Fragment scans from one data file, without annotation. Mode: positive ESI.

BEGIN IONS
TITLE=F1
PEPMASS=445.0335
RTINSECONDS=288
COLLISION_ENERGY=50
107.0491 24
121.0286 204
122.0321 55
134.0602 999
135.0636 122
166.9791 58
176.9632 25
192.9584 95
197.0121 38
198.0187 21
205.9900 129
208.0282 46
213.9913 32
218.0127 31
224.0006 240
225.0037 163
226.0384 84
236.0231 61
241.0019 27
242.1025 26
248.9957 24
268.9975 56
287.0079 53
327.0142 42
361.0232 33
371.0076 151
384.0381 43
END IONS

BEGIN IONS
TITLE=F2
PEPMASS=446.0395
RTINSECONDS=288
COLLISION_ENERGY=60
56.9648 24
65.0386 25
107.0492 33
111.0442 29
119.0369 40
121.0286 230
121.0396 32
122.0317 22
134.0602 999
135.0635 28
166.9792 66
176.9632 28
179.0011 21
192.9583 208
197.0125 52
205.9900 179
208.0279 22
210.9688 22
213.9912 96
218.0122 20
224.0006 104
225.0043 31
226.0381 58
236.0230 37
241.0019 50
248.9958 53
268.9969 73
287.0075 80
371.0077 35
END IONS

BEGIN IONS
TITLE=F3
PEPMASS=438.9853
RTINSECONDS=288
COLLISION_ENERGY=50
56.9639 22
164.9852 207
170.9958 33
182.9958 999
183.9993 39
189.0064 28
201.0064 978
202.0098 39
219.0170 71
END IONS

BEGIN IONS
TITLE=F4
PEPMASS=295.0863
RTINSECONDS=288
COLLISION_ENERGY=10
295.0160 18
295.0863 999
END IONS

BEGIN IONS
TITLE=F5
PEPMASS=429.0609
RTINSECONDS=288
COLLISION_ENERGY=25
121.0279 31
226.0383 160
244.0489 125
252.0177 106
270.0282 999
288.0389 75
293.0443 32
327.0497 22
328.0492 85
346.0598 44
354.0284 401
359.0914 235
372.0390 175
377.1019 75
385.0706 36
403.0812 24
429.0603 106
END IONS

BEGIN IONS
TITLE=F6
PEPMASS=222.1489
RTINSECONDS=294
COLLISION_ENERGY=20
80.0488 63
86.0594 8
97.1006 8
181.0429 6
222.1489 999
END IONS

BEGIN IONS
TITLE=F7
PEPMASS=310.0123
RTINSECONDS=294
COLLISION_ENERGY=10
178.2287 21
222.0194 93
224.0006 215
238.0159 32
241.0267 105
242.0109 29
248.9957 65
253.0214 20
257.9727 27
266.0223 999
267.0058 40
267.9577 33
269.0208 50
284.0326 23
310.0095 62
END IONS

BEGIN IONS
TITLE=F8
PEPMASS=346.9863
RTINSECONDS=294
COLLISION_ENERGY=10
123.0551 7
128.9020 8
133.0607 9
153.0671 7
171.0644 24
178.0497 8
187.1432 7
215.1395 18
216.0984 39
266.9940 49
267.0059 33
275.1979 8
285.0158 27
286.9536 44
301.0497 11
304.9643 293
305.9243 10
319.0598 15
322.9750 127
323.9350 77
346.9862 999
END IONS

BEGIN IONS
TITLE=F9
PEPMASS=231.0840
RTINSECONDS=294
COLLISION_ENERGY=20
173.0787 12
231.0841 999
END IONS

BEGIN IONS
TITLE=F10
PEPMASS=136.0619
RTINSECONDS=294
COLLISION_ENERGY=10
91.0545 12
117.9599 9
136.0619 999
END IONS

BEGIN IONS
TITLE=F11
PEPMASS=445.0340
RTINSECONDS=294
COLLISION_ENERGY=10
62.9771 20
69.1000 21
121.0289 32
178.0506 32
196.0607 22
205.9994 21
251.0432 77
267.9909 73
268.9943 59
270.0972 50
311.8315 21
323.2705 22
330.1321 22
348.0372 23
357.0534 112
358.0569 999
367.1791 21
370.0016 30
371.0050 152
374.0461 37
389.0153 38
402.0480 599
402.1101 22
403.0449 69
405.0447 44
420.0597 50
428.0269 36
END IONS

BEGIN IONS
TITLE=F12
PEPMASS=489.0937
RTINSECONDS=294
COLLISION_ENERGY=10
304.1872 27
327.0335 25
429.0612 999
447.0719 241
448.0349 33
489.0950 71
END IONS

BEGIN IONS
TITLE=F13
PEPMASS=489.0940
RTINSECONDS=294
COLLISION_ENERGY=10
219.0812 20
304.1873 21
309.0228 34
327.0331 49
350.6537 21
363.1753 20
402.1196 21
404.0467 21
429.0613 999
447.0718 267
448.0337 145
449.4961 20
480.6902 20
489.0989 183
END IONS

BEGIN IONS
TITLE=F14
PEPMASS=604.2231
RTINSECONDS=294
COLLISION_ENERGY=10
377.1409 11
428.1904 16
505.9076 18
505.9493 7
506.9124 6
510.2186 9
586.2117 8
604.2225 999
END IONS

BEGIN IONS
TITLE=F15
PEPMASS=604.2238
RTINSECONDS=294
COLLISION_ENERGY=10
62.0917 11
67.0536 8
98.0384 11
119.8915 12
195.8179 12
216.0375 10
247.1287 136
308.2298 11
358.6981 11
428.1904 64
470.1087 11
484.5274 12
505.1870 10
524.0455 21
528.3578 11
530.4719 11
586.2130 18
604.2231 999
END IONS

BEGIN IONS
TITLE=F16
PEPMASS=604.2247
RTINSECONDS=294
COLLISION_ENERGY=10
77.0022 22
81.0928 13
82.9214 22
86.0401 13
94.0691 16
135.8583 18
144.0988 23
152.8597 22
182.0810 59
204.0637 28
247.1292 511
274.9891 29
299.9767 20
301.3441 26
304.0373 20
310.2423 21
331.9492 20
347.2640 23
401.4714 21
412.0367 24
428.1238 51
428.1913 67
446.8890 23
482.0243 12
497.3712 21
589.3925 21
601.0048 25
604.2241 999
END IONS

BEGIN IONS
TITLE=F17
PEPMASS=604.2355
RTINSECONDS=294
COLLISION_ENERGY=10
247.1290 999
END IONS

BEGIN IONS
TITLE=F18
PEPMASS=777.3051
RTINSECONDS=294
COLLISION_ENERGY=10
69.9508 35
93.1317 52
98.8984 58
132.0450 71
145.9989 52
178.2253 93
204.0869 999
218.0423 135
241.1600 40
247.1293 201
269.1115 64
283.8646 60
304.1578 60
326.1005 60
331.3711 68
345.0093 50
393.4719 62
489.5048 51
531.1823 915
568.4592 62
581.9869 61
596.5986 63
626.8745 54
END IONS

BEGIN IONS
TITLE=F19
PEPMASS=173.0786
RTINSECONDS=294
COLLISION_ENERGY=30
56.9650 173
71.0492 24
72.9372 21
85.0286 174
86.0965 40
87.9686 47
90.9033 49
90.9479 48
106.9665 39
110.9901 70
113.9638 20
113.9862 29
117.0699 21
122.0195 43
131.0855 35
131.9298 31
131.9742 39
131.9971 54
145.0120 40
149.9402 22
150.0075 196
154.9799 999
168.0178 40
173.0786 196
END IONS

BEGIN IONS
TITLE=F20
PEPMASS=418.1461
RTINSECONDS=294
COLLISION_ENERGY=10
182.0813 999
358.1136 24
418.1463 23
END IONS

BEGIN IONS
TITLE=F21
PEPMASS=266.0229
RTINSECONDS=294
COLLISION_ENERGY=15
114.0665 28
165.9951 27
166.9796 29
184.0060 30
224.0009 999
225.0036 24
241.0276 621
242.0116 145
248.9963 148
266.0225 87
END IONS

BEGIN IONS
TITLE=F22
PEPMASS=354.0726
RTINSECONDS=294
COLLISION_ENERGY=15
121.0285 42
153.0548 46
178.0499 32
178.0863 48
224.0012 20
234.0083 40
239.1029 24
244.0259 27
252.0182 172
269.0210 396
270.0298 70
294.0403 999
296.0719 22
310.0397 34
312.0509 361
313.0125 93
328.0501 165
331.0235 63
345.1206 32
END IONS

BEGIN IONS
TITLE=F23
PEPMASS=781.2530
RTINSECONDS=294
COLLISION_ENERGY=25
152.0710 999
167.0343 32
197.0450 35
256.0826 21
274.0929 339
292.1032 68
END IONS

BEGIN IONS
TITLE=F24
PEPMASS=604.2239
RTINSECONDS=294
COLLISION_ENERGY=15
51.9876 22
55.0002 31
59.9061 38
100.0383 33
107.9993 29
182.0810 113
191.1066 53
204.0635 34
217.7987 28
230.2872 19
231.1718 23
247.0484 131
247.1290 502
303.3479 34
304.2376 32
367.1392 51
410.1805 59
414.0308 46
426.9540 32
428.0812 66
428.1218 141
428.1918 209
467.4467 32
534.4559 31
542.3994 21
561.9624 34
574.8141 33
586.2115 62
604.2233 999
END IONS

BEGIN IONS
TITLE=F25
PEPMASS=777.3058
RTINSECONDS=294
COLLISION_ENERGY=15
70.9597 34
80.9305 56
93.8963 58
132.0446 35
152.0713 65
178.0386 74
186.0762 107
191.8607 33
204.0871 999
218.0432 115
230.2346 57
247.1292 222
269.1117 73
281.2089 36
378.8110 59
446.4662 58
531.1848 130
546.9763 57
554.6197 60
771.9551 57
END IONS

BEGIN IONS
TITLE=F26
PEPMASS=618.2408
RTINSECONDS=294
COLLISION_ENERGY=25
58.0654 999
121.0286 27
442.2074 43
618.2389 25
END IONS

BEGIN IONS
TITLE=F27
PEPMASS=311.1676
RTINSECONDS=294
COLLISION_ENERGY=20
89.0599 29
107.0492 52
114.0663 43
116.0706 29
133.0860 22
151.0869 35
179.0816 37
196.1082 999
209.0122 21
214.1185 47
238.9990 43
239.8934 30
258.9034 24
265.1587 177
267.1751 69
269.8724 53
270.8693 50
282.9888 40
283.1331 31
283.1694 383
287.8826 22
287.9834 85
288.8800 66
288.9823 33
300.9994 23
305.9943 21
311.1676 252
END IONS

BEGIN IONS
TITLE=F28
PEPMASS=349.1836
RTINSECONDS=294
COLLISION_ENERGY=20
51.0505 11
58.9214 11
95.0856 13
110.0444 8
124.1504 7
173.1281 30
174.1318 36
179.1237 12
201.1233 38
202.1271 51
207.9678 13
222.0070 13
230.1223 12
259.7733 12
277.1396 15
285.9694 12
307.9866 32
314.1310 11
324.9707 12
331.1895 12
331.3351 14
349.1833 999
END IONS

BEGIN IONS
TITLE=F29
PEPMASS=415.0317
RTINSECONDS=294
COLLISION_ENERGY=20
182.0814 42
239.0894 22
240.0064 30
241.0150 68
256.0121 59
257.0096 999
275.0205 67
285.0049 92
295.0258 59
298.0231 41
299.0206 714
300.0173 21
311.0206 287
313.0002 43
327.0156 111
339.0157 118
355.0108 33
357.0263 29
369.0267 34
415.0323 134
END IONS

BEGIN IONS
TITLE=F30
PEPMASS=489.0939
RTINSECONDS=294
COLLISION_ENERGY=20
252.0185 30
270.0293 29
294.0402 24
354.0301 68
359.0922 33
385.0716 33
429.0612 999
447.0711 188
END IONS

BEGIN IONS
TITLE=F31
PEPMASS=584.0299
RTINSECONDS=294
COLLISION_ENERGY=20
218.0423 21
309.0219 290
327.0321 367
417.0436 26
504.0750 999
504.1422 57
END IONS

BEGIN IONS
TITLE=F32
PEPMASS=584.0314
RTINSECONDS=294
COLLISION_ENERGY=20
62.0685 23
73.8795 23
198.1667 21
227.8222 21
235.2007 22
289.9577 24
305.8876 22
309.0215 283
314.0542 24
327.0326 441
332.8077 22
388.9760 30
399.8882 20
443.4809 21
478.5600 24
504.0750 999
504.1399 45
576.0228 23
END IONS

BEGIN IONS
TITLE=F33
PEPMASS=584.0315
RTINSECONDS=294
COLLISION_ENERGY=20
178.2284 35
309.0220 286
326.9971 24
327.0324 397
406.9903 30
417.0414 22
504.0752 999
504.1413 70
END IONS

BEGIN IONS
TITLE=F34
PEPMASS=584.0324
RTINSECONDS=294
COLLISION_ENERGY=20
81.9319 25
124.1609 21
178.2254 50
191.9006 24
299.9693 23
309.0221 287
313.0282 22
314.0542 25
324.9956 23
327.0327 380
353.3796 25
472.6951 23
504.0753 999
504.1367 103
567.1294 24
END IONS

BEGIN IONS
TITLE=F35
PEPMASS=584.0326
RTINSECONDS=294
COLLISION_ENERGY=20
129.8519 26
178.2275 67
183.0999 23
239.1796 25
291.3251 24
309.0224 297
327.0329 406
345.0991 20
367.8510 29
406.9911 24
417.0443 29
432.2390 22
448.4986 22
449.1537 22
466.2314 24
470.3903 20
504.0761 999
504.1420 40
541.5844 25
542.5629 22
END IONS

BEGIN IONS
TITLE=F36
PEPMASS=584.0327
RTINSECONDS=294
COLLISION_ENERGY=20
126.8831 23
214.1662 21
218.9286 24
294.7006 21
309.0224 249
327.0330 392
390.4210 29
393.9355 23
423.7411 23
491.5714 22
504.0762 999
504.1430 46
541.9628 24
END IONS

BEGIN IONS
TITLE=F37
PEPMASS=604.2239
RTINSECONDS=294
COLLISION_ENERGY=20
60.8993 31
178.2288 137
191.1075 299
218.1691 57
224.2787 56
247.1296 220
303.8296 60
327.9941 135
328.9921 173
367.1404 200
390.2006 60
409.0298 135
410.1815 250
414.3833 53
426.2896 36
428.1925 632
486.3024 37
520.3604 31
586.2154 134
597.4736 68
604.2253 999
END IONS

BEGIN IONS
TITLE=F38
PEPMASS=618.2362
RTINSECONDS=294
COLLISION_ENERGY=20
58.0653 999
132.0444 25
240.0243 22
442.2086 116
618.2394 159
END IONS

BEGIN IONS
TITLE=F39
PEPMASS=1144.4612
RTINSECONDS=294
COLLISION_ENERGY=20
73.9740 36
129.1024 92
178.2267 103
204.0872 119
208.0823 34
244.1665 72
274.0918 130
303.3095 60
345.9046 67
366.1404 87
373.1723 177
377.7663 67
389.0538 58
488.2354 999
522.2932 65
562.1331 62
658.7955 69
769.3546 66
819.4996 64
1018.5319 69
END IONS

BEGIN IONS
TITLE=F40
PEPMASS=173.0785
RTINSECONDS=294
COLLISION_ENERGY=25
56.9650 100
85.0285 184
86.0966 37
87.9685 39
90.9032 23
90.9477 32
106.9665 33
110.9896 19
113.9635 23
113.9862 32
122.0192 33
131.0854 30
131.9298 34
131.9744 38
131.9969 69
145.0122 42
145.1010 20
149.9404 38
149.9613 32
150.0075 238
154.9798 907
168.0181 54
173.0785 999
END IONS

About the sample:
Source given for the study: Homo sapiens
Title: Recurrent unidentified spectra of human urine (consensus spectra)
